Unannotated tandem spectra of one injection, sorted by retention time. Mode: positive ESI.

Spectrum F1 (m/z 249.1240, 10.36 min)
mz_array = { 59.050, 80.948, 98.984, 116.995, 126.078, 138.078, 149.097, 150.055, 151.059, 166.069, 205.087, 205.123, 209.067, 233.037 };
intensity_array = { 0.08, 0.04, 1.00, 0.02, 0.28, 0.02, 0.02, 0.08, 0.19, 0.03, 0.03, 0.03, 0.11, 0.02 };

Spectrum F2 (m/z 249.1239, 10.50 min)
mz_array = { 59.049, 80.948, 95.050, 98.985, 126.078, 189.073, 223.144 };
intensity_array = { 0.06, 0.03, 0.03, 1.00, 0.27, 0.02, 0.02 };

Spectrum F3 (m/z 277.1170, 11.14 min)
mz_array = { 62.982, 64.005, 65.097, 71.086, 80.948, 83.060, 96.068, 102.092, 110.084, 111.092, 121.065, 138.091, 139.087, 149.060, 203.108 };
intensity_array = { 0.48, 0.30, 0.28, 0.29, 0.43, 0.63, 0.58, 0.54, 0.93, 1.00, 0.39, 0.42, 0.76, 0.88, 0.34 };

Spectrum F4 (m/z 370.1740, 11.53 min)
mz_array = { 84.081, 195.093, 221.108, 228.048, 247.123, 269.075, 276.151, 322.156, 324.117 };
intensity_array = { 0.08, 0.02, 1.00, 0.03, 0.07, 0.05, 0.03, 0.47, 0.03 };

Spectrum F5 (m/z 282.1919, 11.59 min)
mz_array = { 80.948, 88.076, 105.034, 126.078, 148.096, 149.060, 158.099, 264.078 };
intensity_array = { 0.33, 0.46, 0.49, 0.30, 0.66, 0.54, 1.00, 0.38 };

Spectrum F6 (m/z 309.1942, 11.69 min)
mz_array = { 58.065, 75.938, 80.948, 81.070, 114.078, 126.078, 149.060, 250.216 };
intensity_array = { 1.00, 0.27, 0.93, 0.34, 0.74, 0.56, 0.61, 0.32 };

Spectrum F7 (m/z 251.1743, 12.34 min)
mz_array = { 57.034, 59.050, 80.948, 95.049, 95.086, 98.985, 117.091, 121.101, 123.081, 126.078, 137.096, 149.023, 153.070, 159.117, 191.108, 191.145, 233.037, 251.174 };
intensity_array = { 0.05, 0.62, 0.04, 0.03, 0.04, 1.00, 0.03, 0.02, 0.04, 0.32, 0.02, 0.02, 0.04, 0.02, 0.03, 0.02, 0.03, 0.07 };

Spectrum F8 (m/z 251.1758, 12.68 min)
mz_array = { 59.050, 80.948, 85.065, 93.070, 95.085, 98.985, 99.080, 105.070, 107.086, 109.065, 119.086, 121.102, 123.081, 125.060, 126.078, 133.102, 135.081, 151.112, 159.118, 187.148, 191.145, 205.158 };
intensity_array = { 0.23, 0.05, 0.03, 0.03, 0.03, 1.00, 0.02, 0.03, 0.03, 0.02, 0.04, 0.02, 0.03, 0.02, 0.34, 0.03, 0.02, 0.03, 0.03, 0.05, 0.03, 0.02 };

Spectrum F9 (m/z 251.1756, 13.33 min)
mz_array = { 59.049, 80.948, 93.058, 95.049, 95.086, 98.984, 119.086, 126.078, 133.102, 145.102, 149.097, 173.133, 187.150, 233.154 };
intensity_array = { 0.14, 0.06, 0.06, 0.03, 0.03, 1.00, 0.03, 0.28, 0.04, 0.02, 0.02, 0.03, 0.02, 0.04 };

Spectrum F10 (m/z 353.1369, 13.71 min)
mz_array = { 84.081, 210.038, 221.108, 247.124, 253.080, 279.096 };
intensity_array = { 0.14, 0.25, 0.26, 0.02, 1.00, 0.18 };

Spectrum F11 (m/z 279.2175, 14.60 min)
mz_array = { 57.070, 149.024, 201.047, 219.058 };
intensity_array = { 0.06, 1.00, 0.03, 0.26 };

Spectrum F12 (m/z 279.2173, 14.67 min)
mz_array = { 57.070, 149.024, 219.057 };
intensity_array = { 0.06, 1.00, 0.18 };

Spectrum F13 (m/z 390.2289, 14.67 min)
mz_array = { 58.066, 62.060, 80.948, 82.945, 99.058, 107.050, 149.023, 166.078, 167.082, 201.047, 202.051, 390.225 };
intensity_array = { 0.04, 0.04, 0.13, 0.04, 0.03, 0.04, 0.05, 0.06, 0.07, 0.62, 1.00, 0.07 };

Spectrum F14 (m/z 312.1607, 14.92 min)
mz_array = { 58.065, 58.923, 60.045, 60.081, 67.054, 68.902, 74.097, 80.948, 91.055, 121.102, 211.960 };
intensity_array = { 0.52, 0.46, 0.71, 0.57, 0.60, 0.46, 0.46, 1.00, 0.64, 0.61, 0.55 };

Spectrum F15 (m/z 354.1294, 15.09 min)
mz_array = { 59.049, 80.948, 81.070, 81.906, 93.070, 103.076, 119.086, 128.071 };
intensity_array = { 0.57, 0.96, 0.85, 0.54, 0.64, 0.99, 0.69, 1.00 };

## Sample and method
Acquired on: Q Exactive
Preparation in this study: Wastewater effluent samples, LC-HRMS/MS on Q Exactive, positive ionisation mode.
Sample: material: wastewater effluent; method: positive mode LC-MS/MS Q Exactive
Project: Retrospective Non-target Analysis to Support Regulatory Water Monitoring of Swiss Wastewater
